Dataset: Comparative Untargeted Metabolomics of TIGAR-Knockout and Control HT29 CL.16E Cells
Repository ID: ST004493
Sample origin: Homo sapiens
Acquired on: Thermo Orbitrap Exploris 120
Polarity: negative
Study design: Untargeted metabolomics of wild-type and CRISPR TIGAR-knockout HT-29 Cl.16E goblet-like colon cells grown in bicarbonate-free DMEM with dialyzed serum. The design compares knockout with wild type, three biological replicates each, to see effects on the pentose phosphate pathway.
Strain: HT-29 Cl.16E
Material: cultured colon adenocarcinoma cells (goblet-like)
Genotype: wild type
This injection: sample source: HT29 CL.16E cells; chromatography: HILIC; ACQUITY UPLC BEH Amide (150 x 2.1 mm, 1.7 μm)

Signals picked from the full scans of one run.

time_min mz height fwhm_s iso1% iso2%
3.50 485.0916 5.7e6 1 22 -
3.50 341.0112 5.5e6 2 - -
3.50 212.0676 5.3e6 1 - -
3.50 80.9651 5.2e6 1 - -
3.50 522.2836 5.1e6 2 25 -
3.50 113.0357 5.0e6 1 - -
3.50 101.0244 4.5e6 1 - -
3.50 460.0962 4.3e6 1 - -
3.50 342.0161 4.2e6 1 - -
3.50 95.9760 4.1e6 1 - -
3.50 482.0919 4.0e6 1 - -
3.50 99.0087 3.9e6 2 - -
3.50 191.0197 3.7e6 1 - -
3.50 392.0399 3.5e6 1 - -
3.50 312.1566 3.1e6 1 - -
3.50 161.0091 2.9e6 3 - -
3.50 323.0191 2.9e6 1 23 -
3.50 87.0087 2.8e6 2 - -
3.50 241.0466 2.8e6 5 - -
3.50 195.0412 2.8e6 1 - -
3.50 569.2733 2.7e6 2 25 -
3.50 309.0430 2.5e6 1 - -
3.50 132.8679 2.5e6 2 - -
3.50 111.0200 2.4e6 2 - -
3.50 146.0459 2.4e6 2 - -
3.50 229.1346 2.2e6 2 - -
3.50 185.0568 2.1e6 1 - -
3.50 338.1722 2.1e6 3 - -
3.50 240.0626 2.0e6 2 - -
3.50 229.0830 1.9e6 2 - -
3.50 366.0526 1.9e6 2 - -
3.50 274.0140 1.9e6 1 - -
3.50 155.0098 1.8e6 2 - -
3.50 167.0462 1.7e6 1 - -
3.50 261.0187 1.7e6 1 - -
3.50 155.0284 1.7e6 1 - -
3.50 344.0132 1.6e6 1 - -
3.50 202.0292 1.6e6 2 - -
3.50 483.0762 1.6e6 1 - -
3.50 169.0254 1.5e6 1 - -
3.50 134.8648 1.5e6 2 - -
3.50 298.1409 1.4e6 2 - -
3.50 137.0356 1.4e6 2 - -
3.50 183.0411 1.3e6 2 - -
3.50 292.0053 1.2e6 2 - -
3.50 310.0270 1.2e6 1 - -
3.50 343.0292 1.2e6 1 - -
3.50 458.0806 1.2e6 1 - -
3.50 209.0568 1.2e6 2 - -
3.50 328.1515 1.2e6 2 - -
3.50 151.0513 1.2e6 2 - -
3.50 206.0571 1.1e6 1 - -
3.50 685.2007 1.1e6 2 - -
3.50 110.0360 1.1e6 1 - -
3.50 169.8337 1.1e6 2 - -
3.50 270.0732 1.1e6 1 - -
3.50 197.0568 1.0e6 2 - -
3.50 700.3957 1.0e6 1 - -
3.50 533.0658 9.9e5 2 - -
3.50 621.3048 9.9e5 2 - -
3.50 110.0247 9.8e5 1 - -
3.50 96.9601 9.6e5 4 - -
3.50 100.0226 9.0e5 1 - -
3.50 294.0321 8.9e5 2 - -
3.50 192.0084 8.7e5 1 - -
3.50 147.0299 8.7e5 2 - -
3.50 777.4493 8.6e5 2 - -
3.50 141.0670 8.5e5 2 - -
3.50 203.0132 8.4e5 1 - -
3.50 136.8632 8.4e5 2 - -
3.50 126.0561 8.1e5 3 - -
3.50 343.0069 7.9e5 1 - -
3.50 216.9812 7.8e5 2 - -
3.50 150.0561 7.8e5 2 - -
3.50 235.0395 7.8e5 2 - -
3.50 124.0404 7.7e5 2 - -
3.50 134.0472 7.7e5 4 - -
3.50 214.0721 7.7e5 1 - -
3.50 158.0459 7.5e5 1 - -
3.50 368.0495 7.4e5 1 - -
3.50 169.0619 7.1e5 2 - -
3.50 217.1194 6.9e5 2 - -
3.50 304.0247 6.9e5 1 - -
3.50 240.0279 6.8e5 2 - -
3.50 124.0074 6.6e5 2 - -
3.50 247.0394 6.5e5 4 - -
3.50 520.2679 6.5e5 2 - -
3.50 216.0877 6.3e5 2 - -
3.50 209.0238 6.2e5 1 - -
3.50 340.0075 6.1e5 1 - -
3.50 300.0664 5.9e5 2 - -
3.50 215.0673 5.4e5 1 - -
3.50 343.0716 5.3e5 2 - -
3.50 177.9911 5.2e5 2 - -
3.50 278.1146 4.9e5 1 - -
3.50 156.0126 4.8e5 2 - -
3.50 262.0505 4.7e5 2 - -
3.50 188.0564 4.7e5 2 - -
3.50 524.2994 4.9e6 2 31 13
3.50 304.0372 3.6e6 2 - -
3.50 129.0306 3.4e6 2 - -
3.50 103.0037 2.9e6 2 - -
3.50 334.0352 2.7e6 2 - -
3.50 417.0387 2.7e6 1 - -
3.50 160.0615 2.6e6 2 - -
3.50 186.1136 2.5e6 2 - -
3.50 130.0510 2.1e6 2 - -
3.50 103.0400 1.9e6 2 - -
3.50 167.0132 1.8e6 2 - -
3.50 751.4337 1.8e6 2 - -
3.50 144.0302 1.6e6 2 - -
3.50 116.0353 1.5e6 2 - -
3.50 243.0623 1.5e6 3 - -
3.50 186.0455 1.4e6 2 - -
3.50 132.0125 1.3e6 2 - -
3.50 115.0097 1.2e6 2 - -
3.50 528.2861 1.2e6 3 32 42
3.50 152.0023 1.1e6 2 - -
3.50 137.9867 1.1e6 1 - -
3.50 178.0509 1.1e6 2 - -
3.50 516.0801 9.9e5 1 - -
3.50 207.0445 9.9e5 1 - -
3.50 496.2678 8.4e5 2 - -
3.50 283.0508 8.0e5 1 - -
3.50 749.4170 7.5e5 2 - -
3.50 619.2886 7.2e5 2 - -
3.50 331.0380 6.8e5 2 - -
3.50 294.0021 6.1e5 2 - -
3.50 312.0296 5.3e5 4 - -
3.50 195.0444 4.8e5 2 - -
3.51 94.9805 4.8e6 1 - -
3.51 530.3018 3.2e6 2 30 36
3.51 75.0087 3.0e6 1 - -
3.51 134.8947 2.9e6 2 - -
3.51 272.1252 2.5e6 2 - -
3.51 73.0295 1.9e6 2 - -
3.51 119.0350 1.7e6 4 - -
3.51 664.4193 1.1e6 2 - -
3.51 199.0377 9.7e5 1 - -
3.51 85.0407 9.6e5 2 - -
3.51 136.8917 9.5e5 2 - -
3.51 142.0510 6.7e5 5 - -
3.51 134.8661 6.1e5 3 - -
3.51 165.0192 4.9e6 1 - -
3.51 254.0801 4.7e6 2 - -
3.51 584.3574 1.5e6 1 - -
3.51 112.9856 1.5e6 15 - -
3.51 276.0619 1.3e6 1 - -
3.51 435.2513 1.3e6 3 37 -
3.51 333.0916 7.8e5 2 - -
3.51 278.0594 7.4e5 2 - -
3.51 314.1610 5.9e5 1 - -
3.52 212.0235 3.7e6 2 - -
3.52 582.3412 2.9e6 2 38 -
3.52 203.0866 2.5e6 3 - -
3.52 289.1016 2.1e6 2 - -
3.52 459.1954 1.8e6 1 - -
3.52 219.1006 1.7e6 2 - -
3.52 300.0395 1.2e6 3 - -
3.52 162.9579 4.5e6 2 - -
3.52 483.0952 3.3e6 1 20 -
3.52 459.0588 2.7e6 1 - -
3.52 396.0809 2.1e6 1 - -
3.52 240.0854 1.4e6 2 - -
3.52 713.4357 1.2e6 2 - -
3.52 123.9021 8.0e5 4 - -
3.52 460.0428 7.8e5 1 - -
3.52 305.0087 5.7e5 2 - -
3.52 85.0043 5.1e5 1 - -
3.53 76.9700 4.9e6 2 - -
3.53 119.0170 3.2e6 2 - -
3.53 394.0878 2.3e6 1 - -
3.53 112.0516 2.0e6 2 - -
3.53 487.0944 1.4e6 1 - -
3.53 614.0996 9.5e5 2 - -
3.53 570.3776 7.7e5 2 - -
3.53 548.0916 7.7e5 1 - -
3.53 308.0559 4.8e6 5 12 -
3.53 344.9541 1.9e6 2 - -
3.53 183.9675 1.7e6 3 - -
3.53 283.2643 1.3e6 33 - -
3.53 131.0350 9.3e5 3 - -
3.53 122.9758 8.3e5 2 - -
3.53 116.9345 7.5e5 2 - -
3.53 342.0243 7.0e5 1 - -
3.53 674.3439 6.0e5 2 - -
3.53 646.3127 5.8e5 2 - -
3.53 321.0511 5.7e5 2 - -
3.53 223.0030 5.4e5 1 - -
3.53 516.1307 5.0e5 2 - -
3.53 638.0438 4.7e5 1 - -
3.54 252.9211 4.1e6 2 - -
3.54 306.9990 3.6e6 1 - -
3.54 96.9696 3.4e6 2 - -
3.54 648.3284 3.2e6 2 36 -
3.54 150.9802 2.0e6 2 - -
3.54 504.9657 1.7e6 2 - -
3.54 174.9778 1.7e6 2 - -
3.54 281.2487 1.4e6 33 - -
3.54 381.0699 1.3e6 1 - -
